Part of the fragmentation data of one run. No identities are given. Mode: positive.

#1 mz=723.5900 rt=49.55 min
183.9993 -> I=999
184.9987 -> I=278
664.5546 -> I=128
185.9920 -> I=87
705.6373 -> I=54
723.5839 -> I=35

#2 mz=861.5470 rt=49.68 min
601.5713 -> I=999
843.6991 -> I=377
519.5363 -> I=332
537.5504 -> I=247
730.6412 -> I=188
536.7330 -> I=136
555.3529 -> I=97
518.5454 -> I=91
844.7843 -> I=81
676.8740 -> I=76
776.7880 -> I=60
699.6859 -> I=57
521.7379 -> I=56
676.1180 -> I=50

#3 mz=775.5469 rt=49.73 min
184.0729 -> I=999
339.2885 -> I=120
185.0768 -> I=109

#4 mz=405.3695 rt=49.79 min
293.2308 -> I=999
387.3602 -> I=110
294.2256 -> I=50

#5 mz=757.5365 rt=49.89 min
184.0730 -> I=999
185.0769 -> I=171
155.0100 -> I=158
339.2888 -> I=103
186.0777 -> I=63
124.9995 -> I=61
95.0855 -> I=39
98.9841 -> I=33
195.0027 -> I=32
109.1014 -> I=31

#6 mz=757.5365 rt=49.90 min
339.2630 -> I=999
739.5834 -> I=757
184.0901 -> I=210
698.5178 -> I=194
683.5343 -> I=104
419.3366 -> I=93
265.2083 -> I=69
699.5314 -> I=63
281.0239 -> I=51
740.6213 -> I=48
340.0137 -> I=45
503.0766 -> I=45
185.0804 -> I=32
697.5360 -> I=31

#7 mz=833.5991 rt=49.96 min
282.9990 -> I=999
551.6478 -> I=340
495.3194 -> I=251
573.6178 -> I=183
815.5331 -> I=157
591.6467 -> I=63
648.6689 -> I=59
679.5806 -> I=50
339.3152 -> I=43
355.1998 -> I=40
477.2574 -> I=38

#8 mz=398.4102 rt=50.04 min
380.3884 -> I=999
368.3879 -> I=543
118.0863 -> I=380
370.4023 -> I=359
354.3729 -> I=261
214.8446 -> I=185
106.8905 -> I=184
352.3871 -> I=172
103.0743 -> I=171
394.2028 -> I=168
352.3624 -> I=166
90.0118 -> I=164
142.0162 -> I=164
219.8654 -> I=158

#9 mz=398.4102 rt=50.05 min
380.4615 -> I=999
299.1821 -> I=663
381.3598 -> I=317
199.1046 -> I=155
338.6586 -> I=148
368.3170 -> I=125
352.6762 -> I=118
314.3809 -> I=106
298.3668 -> I=86
300.2489 -> I=74
325.2358 -> I=68
389.9716 -> I=58
332.8544 -> I=47
326.3585 -> I=38

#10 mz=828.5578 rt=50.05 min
184.0728 -> I=999
490.1868 -> I=341
472.1768 -> I=277
476.3128 -> I=131
768.4822 -> I=94
336.1826 -> I=87
547.4636 -> I=53
709.4075 -> I=42
106.8898 -> I=32
372.1129 -> I=31
810.4602 -> I=30

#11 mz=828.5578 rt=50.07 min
810.7467 -> I=999
768.5947 -> I=500
754.4716 -> I=326
743.5774 -> I=260
472.2180 -> I=246
810.1174 -> I=224
574.3336 -> I=213
476.4172 -> I=196
643.7056 -> I=118
811.6550 -> I=112
184.0597 -> I=95
741.7064 -> I=80
769.4445 -> I=79
793.6790 -> I=68

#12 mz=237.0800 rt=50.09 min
116.9678 -> I=999
195.0357 -> I=756
134.9783 -> I=107
152.9889 -> I=32

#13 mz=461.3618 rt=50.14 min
289.0634 -> I=999
303.1122 -> I=741
141.0416 -> I=646
155.1113 -> I=399
307.1619 -> I=334
321.1859 -> I=296
99.1032 -> I=278
85.0868 -> I=254
149.0051 -> I=55
113.0969 -> I=38

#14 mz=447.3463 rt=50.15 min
289.1079 -> I=999
141.1261 -> I=540
307.1764 -> I=195
148.9795 -> I=162
85.0768 -> I=129
99.1008 -> I=111
391.2144 -> I=63

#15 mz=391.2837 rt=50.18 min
279.1271 -> I=999
148.9909 -> I=914
113.0945 -> I=329
260.9911 -> I=223
167.0034 -> I=217
71.0993 -> I=129
373.4075 -> I=63
335.1801 -> I=51

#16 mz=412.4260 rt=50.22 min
394.4035 -> I=999
301.1405 -> I=368
300.3252 -> I=341
90.0549 -> I=276
310.3105 -> I=102
352.3611 -> I=62
282.3138 -> I=57
189.0161 -> I=56
324.3614 -> I=55
97.1011 -> I=36
191.1425 -> I=35
407.4752 -> I=32
160.9758 -> I=31

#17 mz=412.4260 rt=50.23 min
394.4364 -> I=999
395.3895 -> I=161
300.3150 -> I=132
301.1941 -> I=95
352.3780 -> I=77
393.6703 -> I=45

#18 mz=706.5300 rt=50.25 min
184.0730 -> I=999
185.0767 -> I=239
186.0774 -> I=111

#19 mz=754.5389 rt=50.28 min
183.9934 -> I=999
695.4875 -> I=277
694.5112 -> I=226
570.5582 -> I=46
571.5720 -> I=45

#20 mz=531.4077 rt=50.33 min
345.2219 -> I=999
513.4188 -> I=519
273.1919 -> I=440
291.2146 -> I=338
111.0935 -> I=75
345.9064 -> I=49
167.1680 -> I=43
185.1591 -> I=31

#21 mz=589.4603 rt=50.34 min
531.4697 -> I=999
571.6049 -> I=312
339.3858 -> I=118
253.2166 -> I=118
572.5145 -> I=98
529.5158 -> I=89
570.5718 -> I=87
477.5661 -> I=79
263.2875 -> I=75
333.3047 -> I=74
319.3213 -> I=64
149.1284 -> I=60
259.2424 -> I=57
553.5125 -> I=56

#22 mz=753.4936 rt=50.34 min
146.9814 -> I=999
570.4563 -> I=664
548.4745 -> I=294
569.4527 -> I=216
694.4487 -> I=176
547.4708 -> I=91
184.0732 -> I=77
693.4428 -> I=33
439.2204 -> I=31

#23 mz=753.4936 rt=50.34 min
694.5293 -> I=999
693.5267 -> I=649
570.5251 -> I=187
569.5490 -> I=105

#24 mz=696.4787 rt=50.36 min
528.2579 -> I=999
584.3197 -> I=830
527.2543 -> I=341
640.3842 -> I=249
536.3004 -> I=217
592.3624 -> I=207
648.4250 -> I=198
583.3163 -> I=184
567.3228 -> I=163
480.2375 -> I=158
537.3080 -> I=135
623.3837 -> I=117
419.2311 -> I=106
510.2480 -> I=105

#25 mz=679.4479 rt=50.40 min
512.2634 -> I=999
568.3258 -> I=853
511.2606 -> I=408
496.2686 -> I=306
624.3887 -> I=250
567.3225 -> I=181
440.2063 -> I=165
552.3313 -> I=120
495.2654 -> I=119
439.2031 -> I=113
550.3154 -> I=91
456.2009 -> I=82
606.3785 -> I=79
494.2543 -> I=72

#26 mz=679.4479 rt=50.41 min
624.4196 -> I=999
623.6109 -> I=190
568.3659 -> I=148
625.1979 -> I=50
608.4645 -> I=48
567.3821 -> I=40

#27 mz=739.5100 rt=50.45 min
603.5796 -> I=999
265.2269 -> I=661
303.2597 -> I=520
680.6031 -> I=441
679.4974 -> I=386
475.3368 -> I=333
401.2389 -> I=306
598.5860 -> I=286
419.3557 -> I=268
321.2809 -> I=244
721.7169 -> I=219
457.3822 -> I=201
247.2701 -> I=190
210.9924 -> I=186

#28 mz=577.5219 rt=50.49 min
265.2375 -> I=999
239.2281 -> I=454
321.2784 -> I=420
503.5434 -> I=213
247.2192 -> I=206
521.3930 -> I=114
135.0365 -> I=82
151.1014 -> I=71
165.1182 -> I=70
559.5844 -> I=70
163.0784 -> I=62
149.1028 -> I=59
137.0785 -> I=49
303.2657 -> I=49

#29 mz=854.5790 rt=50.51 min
837.6414 -> I=999
836.7075 -> I=984
767.5753 -> I=481
796.7517 -> I=382
695.6337 -> I=263
794.5120 -> I=247
669.7078 -> I=137
769.7544 -> I=126
819.5566 -> I=124
724.6036 -> I=106
778.8470 -> I=105
709.6128 -> I=105
795.3748 -> I=97
414.7479 -> I=71

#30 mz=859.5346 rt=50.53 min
282.9985 -> I=999
577.5839 -> I=454
599.5900 -> I=390
617.6123 -> I=68

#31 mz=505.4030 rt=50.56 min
487.4458 -> I=999
447.3796 -> I=135
488.3453 -> I=117
445.4747 -> I=108
449.3518 -> I=78
497.2245 -> I=72
469.4956 -> I=70
281.1461 -> I=64
417.1986 -> I=60
431.5062 -> I=48
363.4446 -> I=40
266.2884 -> I=35
446.5048 -> I=35
496.3410 -> I=33

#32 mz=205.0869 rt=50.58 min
149.0193 -> I=999
163.1600 -> I=553
104.1312 -> I=295
135.1364 -> I=261
105.0456 -> I=204
161.1655 -> I=171
120.9489 -> I=133
144.8862 -> I=127
147.1770 -> I=94
178.2029 -> I=70

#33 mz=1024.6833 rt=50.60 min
1006.7280 -> I=999
520.5488 -> I=460
862.6744 -> I=171
844.6910 -> I=118
538.4906 -> I=116
682.5897 -> I=72
700.6521 -> I=62
264.3200 -> I=46
502.5959 -> I=31

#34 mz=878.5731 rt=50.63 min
860.8754 -> I=999
820.7112 -> I=195
618.6611 -> I=126
536.6614 -> I=121
861.8121 -> I=119
545.4254 -> I=109
842.9279 -> I=100
845.0464 -> I=95
818.6617 -> I=93
586.9518 -> I=93
802.9744 -> I=92
801.8970 -> I=84
355.4204 -> I=79
760.9351 -> I=74

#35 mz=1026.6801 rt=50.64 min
1008.7521 -> I=999
522.6530 -> I=152
521.6073 -> I=144
846.7266 -> I=127
520.5958 -> I=120
864.8138 -> I=116
540.6908 -> I=59
863.5797 -> I=42
539.5514 -> I=36

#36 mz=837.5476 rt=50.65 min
652.6375 -> I=999
819.6469 -> I=766
581.4401 -> I=597
577.5981 -> I=473
802.5819 -> I=409
820.6423 -> I=407
777.8301 -> I=365
695.6719 -> I=365
555.5039 -> I=317
706.6943 -> I=280
822.5293 -> I=247
696.6121 -> I=222
677.5444 -> I=216
590.6440 -> I=212

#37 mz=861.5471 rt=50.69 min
283.0179 -> I=999
184.0726 -> I=472
284.0219 -> I=280
285.0227 -> I=252
264.2674 -> I=191
579.5224 -> I=160
265.2708 -> I=95
578.5274 -> I=88
393.0040 -> I=44
757.7765 -> I=43
403.3984 -> I=40
701.8735 -> I=39
809.6716 -> I=38
403.3602 -> I=38

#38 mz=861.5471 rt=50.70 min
730.5825 -> I=999
601.5480 -> I=570
537.5419 -> I=231
283.0106 -> I=230
843.7823 -> I=152
519.5786 -> I=128
579.6058 -> I=121
284.0027 -> I=68
284.9608 -> I=67
536.4625 -> I=64
518.4963 -> I=55
600.7212 -> I=51
844.7820 -> I=50
313.3038 -> I=34

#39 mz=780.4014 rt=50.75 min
184.0134 -> I=999
720.5497 -> I=828
721.5243 -> I=325
596.5328 -> I=116
762.6930 -> I=73
597.6043 -> I=43

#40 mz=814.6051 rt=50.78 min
184.0291 -> I=999
629.6103 -> I=949
796.7455 -> I=614
756.6311 -> I=360
476.2610 -> I=152
738.7493 -> I=102
530.4896 -> I=87
673.6061 -> I=84
701.9004 -> I=75
627.5934 -> I=72
769.0859 -> I=70
424.2778 -> I=63
759.6136 -> I=60
754.7612 -> I=60

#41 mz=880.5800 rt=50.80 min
862.6907 -> I=999
287.0909 -> I=889
822.6719 -> I=644
620.7345 -> I=542
863.8557 -> I=482
871.6360 -> I=370
569.3663 -> I=315
820.7939 -> I=275
804.7772 -> I=235
625.8212 -> I=182
768.8210 -> I=165
855.9364 -> I=158
725.8014 -> I=151
848.8125 -> I=147

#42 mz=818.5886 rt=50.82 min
635.4489 -> I=999
800.7397 -> I=746
760.6438 -> I=306
801.7426 -> I=244
758.7523 -> I=206
633.6138 -> I=188
246.0728 -> I=152
759.6337 -> I=143
782.6260 -> I=141
463.3953 -> I=131
677.6945 -> I=102
774.8984 -> I=83
184.1324 -> I=77
599.3716 -> I=65

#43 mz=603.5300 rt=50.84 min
314.2731 -> I=999
315.2542 -> I=627
313.2625 -> I=565
342.3016 -> I=410
343.3065 -> I=261
341.3179 -> I=195
585.4752 -> I=124
586.4869 -> I=53
272.2419 -> I=51
273.2299 -> I=44
265.3092 -> I=43
271.2005 -> I=35
244.1924 -> I=34

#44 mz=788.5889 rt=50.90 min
603.5913 -> I=999
730.6433 -> I=480
184.0122 -> I=335
602.6639 -> I=166
601.7155 -> I=98
770.6565 -> I=98
771.6274 -> I=62
604.2754 -> I=43
575.6008 -> I=39

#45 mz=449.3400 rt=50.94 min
431.4530 -> I=999
290.2009 -> I=250
291.2480 -> I=223
141.0575 -> I=136
309.3296 -> I=101
389.4539 -> I=97
432.3399 -> I=93
308.2999 -> I=93
289.2585 -> I=76
85.0879 -> I=73
123.0529 -> I=62
165.1682 -> I=61
307.2706 -> I=61
393.1880 -> I=61

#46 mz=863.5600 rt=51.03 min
845.6859 -> I=999
603.6587 -> I=990
581.3893 -> I=468
521.6535 -> I=243
732.6016 -> I=238
778.5011 -> I=214
805.7079 -> I=163
846.8005 -> I=144
803.7843 -> I=101
601.7068 -> I=95
579.4662 -> I=93
525.2646 -> I=92
499.3521 -> I=90
789.5046 -> I=88

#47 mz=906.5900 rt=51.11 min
287.0059 -> I=999
601.6458 -> I=578
888.8781 -> I=300
889.8317 -> I=200
848.8240 -> I=153
429.2543 -> I=139
846.9117 -> I=121
625.3151 -> I=115
582.6614 -> I=83
812.9263 -> I=79
645.2756 -> I=78
626.1554 -> I=69
288.0880 -> I=62
871.8746 -> I=60

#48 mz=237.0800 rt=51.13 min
116.9679 -> I=999
195.0358 -> I=759
134.9784 -> I=107

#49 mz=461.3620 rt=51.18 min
289.0974 -> I=999
303.0900 -> I=983
141.0710 -> I=489
155.0697 -> I=474
99.0903 -> I=219
85.0750 -> I=190
307.1442 -> I=173
321.2041 -> I=112
148.9715 -> I=98
113.0384 -> I=67
443.5213 -> I=65

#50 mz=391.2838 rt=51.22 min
279.1048 -> I=999
148.9722 -> I=889
113.1064 -> I=314
166.9951 -> I=184
261.0956 -> I=172
71.1003 -> I=146
373.3349 -> I=81
260.3195 -> I=32

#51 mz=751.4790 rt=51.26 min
647.4218 -> I=999
184.0730 -> I=715
185.0767 -> I=103

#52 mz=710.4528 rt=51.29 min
164.0080 -> I=999
569.4526 -> I=921
184.0729 -> I=614
120.9661 -> I=525
547.4705 -> I=521
311.2948 -> I=416
325.2728 -> I=174
647.4225 -> I=159
667.4283 -> I=159
134.9809 -> I=89
185.0746 -> I=74
123.1177 -> I=67
100.1114 -> I=61
598.4841 -> I=51

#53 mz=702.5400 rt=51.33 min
308.3070 -> I=999
184.0416 -> I=467
282.2703 -> I=200
684.7029 -> I=59
685.6022 -> I=55

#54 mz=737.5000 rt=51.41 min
184.0450 -> I=999
679.4865 -> I=687
552.6451 -> I=264
184.9763 -> I=145
639.5040 -> I=127
719.7205 -> I=84
596.7859 -> I=82
624.4762 -> I=75
625.6119 -> I=57
720.6848 -> I=47
677.8110 -> I=44

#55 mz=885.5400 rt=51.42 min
282.9420 -> I=999
625.5477 -> I=637
603.5497 -> I=465
643.5707 -> I=74

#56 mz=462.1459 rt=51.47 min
360.0285 -> I=999
342.0174 -> I=405
359.0282 -> I=335
430.0893 -> I=228
149.0447 -> I=223
341.0162 -> I=178
167.0552 -> I=84
109.1012 -> I=43
224.0614 -> I=43
225.0434 -> I=40
223.0638 -> I=36
150.0436 -> I=35

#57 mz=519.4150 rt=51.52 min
501.4793 -> I=999
461.5345 -> I=169
463.4258 -> I=139
502.4208 -> I=117
459.4405 -> I=109
500.5939 -> I=101
281.1031 -> I=81
473.5396 -> I=80
503.1452 -> I=78
483.4357 -> I=62
165.1895 -> I=51
491.5350 -> I=48
477.3650 -> I=46
513.6877 -> I=45

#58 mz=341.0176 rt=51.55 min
341.0173 -> I=999
324.9863 -> I=371
91.0574 -> I=23
326.9644 -> I=12

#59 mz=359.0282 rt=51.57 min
341.3240 -> I=999
342.2247 -> I=231
205.2054 -> I=217
299.2672 -> I=178
191.1256 -> I=168
297.2888 -> I=131
269.3386 -> I=128
331.3828 -> I=115
289.3365 -> I=91
121.1396 -> I=89
285.2790 -> I=87
265.2494 -> I=71
125.1656 -> I=60
146.1221 -> I=60

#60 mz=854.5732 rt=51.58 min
836.7832 -> I=999
837.6920 -> I=645
283.1770 -> I=487
794.6151 -> I=453
796.7253 -> I=440
284.2227 -> I=388
227.1760 -> I=294
795.8954 -> I=269
681.6395 -> I=229
734.6084 -> I=198
575.6516 -> I=198
683.0791 -> I=191
255.2426 -> I=156
818.6965 -> I=112

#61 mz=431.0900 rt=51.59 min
361.0254 -> I=999
343.0148 -> I=443
149.0446 -> I=284
359.0278 -> I=173
360.0281 -> I=160
167.0550 -> I=105
151.0413 -> I=100
431.0861 -> I=90
341.0171 -> I=78
342.0183 -> I=66
225.0423 -> I=48
150.0434 -> I=46
169.0516 -> I=46
326.9833 -> I=45

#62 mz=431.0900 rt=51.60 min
343.0630 -> I=999
341.0770 -> I=149
342.0781 -> I=140
361.0077 -> I=37

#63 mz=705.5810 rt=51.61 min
184.0732 -> I=999
185.0769 -> I=307
186.0776 -> I=245
187.0809 -> I=31

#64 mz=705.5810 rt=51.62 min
183.9995 -> I=999
184.9971 -> I=381
185.9941 -> I=324
688.6249 -> I=198
186.9859 -> I=57
687.6561 -> I=39

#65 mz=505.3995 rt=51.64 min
487.4789 -> I=999
488.4698 -> I=166
447.2716 -> I=124
445.3993 -> I=87
283.1286 -> I=80
497.0164 -> I=69
459.4752 -> I=65
281.2635 -> I=61
477.5346 -> I=54
449.4232 -> I=51
463.5307 -> I=45
489.3925 -> I=40
473.4765 -> I=33
207.1222 -> I=32

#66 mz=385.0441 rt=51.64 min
354.3725 -> I=999
212.2368 -> I=931
103.0752 -> I=395
355.3757 -> I=339
325.9887 -> I=210
341.0061 -> I=209
366.4069 -> I=196
324.9765 -> I=190
329.3257 -> I=165
324.3246 -> I=125
336.3557 -> I=104
216.2324 -> I=100
326.3784 -> I=100
213.2406 -> I=93

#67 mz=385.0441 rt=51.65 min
354.3446 -> I=999
367.3509 -> I=698
328.2991 -> I=554
329.3658 -> I=486
366.4206 -> I=442
355.4395 -> I=416
368.3262 -> I=376
175.1271 -> I=205
324.3119 -> I=188
338.3175 -> I=179
323.4024 -> I=177
212.1888 -> I=163
337.2465 -> I=132
259.1848 -> I=115

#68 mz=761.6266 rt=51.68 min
576.5716 -> I=999
184.1408 -> I=305
620.6897 -> I=271
185.1771 -> I=183
703.6178 -> I=167
743.7455 -> I=119
506.3682 -> I=67
687.4993 -> I=62
663.6877 -> I=49
726.8149 -> I=46
523.4495 -> I=44
577.6293 -> I=35
431.2088 -> I=32

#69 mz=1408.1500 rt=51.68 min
704.6578 -> I=999
887.7399 -> I=731
703.6593 -> I=681
705.6306 -> I=494
888.6963 -> I=407
886.6979 -> I=375
718.6719 -> I=42
686.6512 -> I=34

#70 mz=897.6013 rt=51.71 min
703.7769 -> I=999
780.6178 -> I=989
756.6370 -> I=618
283.1494 -> I=613
879.5603 -> I=469
637.6426 -> I=428
528.5258 -> I=335
837.6417 -> I=240
838.7383 -> I=209
655.6630 -> I=195
617.6901 -> I=169
690.8765 -> I=133
615.8354 -> I=132
880.6776 -> I=131

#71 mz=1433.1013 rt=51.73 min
913.6421 -> I=999
730.5865 -> I=754
703.6288 -> I=571
744.5734 -> I=89
914.4158 -> I=37

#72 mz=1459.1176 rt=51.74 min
939.6711 -> I=999
756.6218 -> I=820
703.6208 -> I=541
770.6345 -> I=96
938.6715 -> I=43
717.7169 -> I=33

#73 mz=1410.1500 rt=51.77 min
184.0730 -> I=999
185.0768 -> I=200
186.0774 -> I=110
124.9997 -> I=101
98.9841 -> I=40

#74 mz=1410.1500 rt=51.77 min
705.6899 -> I=999
704.6637 -> I=816
889.7433 -> I=728
706.6576 -> I=699
888.7776 -> I=684
703.6775 -> I=377
887.8141 -> I=364
890.6896 -> I=333
707.6173 -> I=231
886.7642 -> I=97
720.7190 -> I=39
719.7810 -> I=36
718.6975 -> I=31

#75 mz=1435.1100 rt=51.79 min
914.6860 -> I=999
731.6467 -> I=711
915.6819 -> I=580
704.6475 -> I=573
913.7006 -> I=490
730.6357 -> I=485
703.6667 -> I=443
732.6186 -> I=359
705.6212 -> I=244
745.7111 -> I=99
744.6603 -> I=57
746.6516 -> I=44

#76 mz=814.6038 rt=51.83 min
629.6057 -> I=999
628.6176 -> I=153
184.0983 -> I=142
627.7045 -> I=103
796.6553 -> I=88
756.6621 -> I=63
754.5928 -> I=53
755.8210 -> I=51
673.7058 -> I=38

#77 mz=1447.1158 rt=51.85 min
927.7124 -> I=999
744.6609 -> I=768
703.6517 -> I=573
758.6700 -> I=81
743.8453 -> I=30

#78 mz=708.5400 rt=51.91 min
184.0733 -> I=999
185.0769 -> I=257
186.0776 -> I=107

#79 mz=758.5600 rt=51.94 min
184.0611 -> I=999
185.0443 -> I=252
186.0391 -> I=102

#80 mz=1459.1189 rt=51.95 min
940.7207 -> I=999
730.6400 -> I=782
941.7546 -> I=772
757.6599 -> I=759
731.6276 -> I=599
756.6782 -> I=590
704.6974 -> I=508
758.6569 -> I=461
939.7457 -> I=443
703.6503 -> I=375
705.7437 -> I=208
745.7299 -> I=111
706.7209 -> I=103
1402.1544 -> I=93

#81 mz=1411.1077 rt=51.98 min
706.6306 -> I=999
720.6182 -> I=151
707.6099 -> I=107
889.6439 -> I=92
890.6880 -> I=90
891.6975 -> I=90
705.8876 -> I=84
704.7200 -> I=64
708.6162 -> I=58

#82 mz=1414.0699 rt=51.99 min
707.6399 -> I=999
706.6821 -> I=799
708.5991 -> I=379
721.6535 -> I=153
720.6459 -> I=105
890.6951 -> I=68
722.6210 -> I=59
1355.1525 -> I=42
891.7191 -> I=37

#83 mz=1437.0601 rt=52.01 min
730.6349 -> I=999
706.6281 -> I=967
731.5908 -> I=586
707.6265 -> I=517
744.6135 -> I=145
720.6224 -> I=135
721.6331 -> I=80
745.6235 -> I=75
913.6401 -> I=70
729.9569 -> I=64
1378.1284 -> I=56
914.6307 -> I=50
889.7029 -> I=49
1377.1235 -> I=34

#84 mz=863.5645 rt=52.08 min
845.6659 -> I=999
521.5495 -> I=177
603.6534 -> I=149
732.5798 -> I=122
520.5299 -> I=94
683.6611 -> I=64
539.6132 -> I=59
731.5532 -> I=44
678.5151 -> I=32

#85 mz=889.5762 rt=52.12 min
706.5908 -> I=999
629.6885 -> I=413
871.6686 -> I=148
607.4004 -> I=62
720.7305 -> I=60
707.1956 -> I=58
581.4370 -> I=51
630.5429 -> I=45
628.6797 -> I=42
758.7286 -> I=40

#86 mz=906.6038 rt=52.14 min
848.7332 -> I=999
890.1078 -> I=614
287.0041 -> I=340
871.9133 -> I=330
889.1669 -> I=309
871.0602 -> I=282
864.8049 -> I=248
707.5317 -> I=235
706.6858 -> I=228
278.2797 -> I=219
888.1255 -> I=184
523.6194 -> I=184
847.5500 -> I=182
673.7224 -> I=177

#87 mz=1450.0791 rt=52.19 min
744.6401 -> I=999
706.6383 -> I=980
720.5856 -> I=135
758.6373 -> I=127
927.6627 -> I=72
1391.1511 -> I=57
889.6667 -> I=52

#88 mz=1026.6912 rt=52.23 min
540.5453 -> I=999
864.6931 -> I=376
702.6471 -> I=223
522.5417 -> I=210
864.0236 -> I=60
1008.7477 -> I=59
701.5027 -> I=36
541.4882 -> I=34

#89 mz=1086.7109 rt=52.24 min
600.6193 -> I=999
924.6876 -> I=392
762.6396 -> I=261
582.6008 -> I=145
1068.8347 -> I=126
745.6592 -> I=46
923.9745 -> I=39

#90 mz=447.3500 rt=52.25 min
431.1507 -> I=999
289.1374 -> I=333
141.1252 -> I=243
307.1897 -> I=90
85.0864 -> I=62
99.1045 -> I=54
430.5184 -> I=48
343.1053 -> I=36
429.4943 -> I=33

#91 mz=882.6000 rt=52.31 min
864.6915 -> I=999
824.7529 -> I=578
865.6206 -> I=295
577.5338 -> I=243
822.7177 -> I=201
601.7097 -> I=187
360.2103 -> I=176
740.7025 -> I=159
627.6350 -> I=158
823.7227 -> I=154
850.6086 -> I=136
807.7668 -> I=125
839.7446 -> I=124
388.4541 -> I=116

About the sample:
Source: Homo sapiens
MS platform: LTQ Orbitrap Velos
Study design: Primary human airway epithelial cells were infected with icMERS-CoV or mock-infected and collected over a time course (0 to 48 h) for lipidomics. The design allows comparison of infected versus mock cells at matched time points.
Extract: MPLEx chloroform/methanol, organic phase
Treatment: icMERS-CoV infection
Time: 0 h
Method: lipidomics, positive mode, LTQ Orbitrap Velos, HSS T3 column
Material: primary human airway epithelial cells
Title: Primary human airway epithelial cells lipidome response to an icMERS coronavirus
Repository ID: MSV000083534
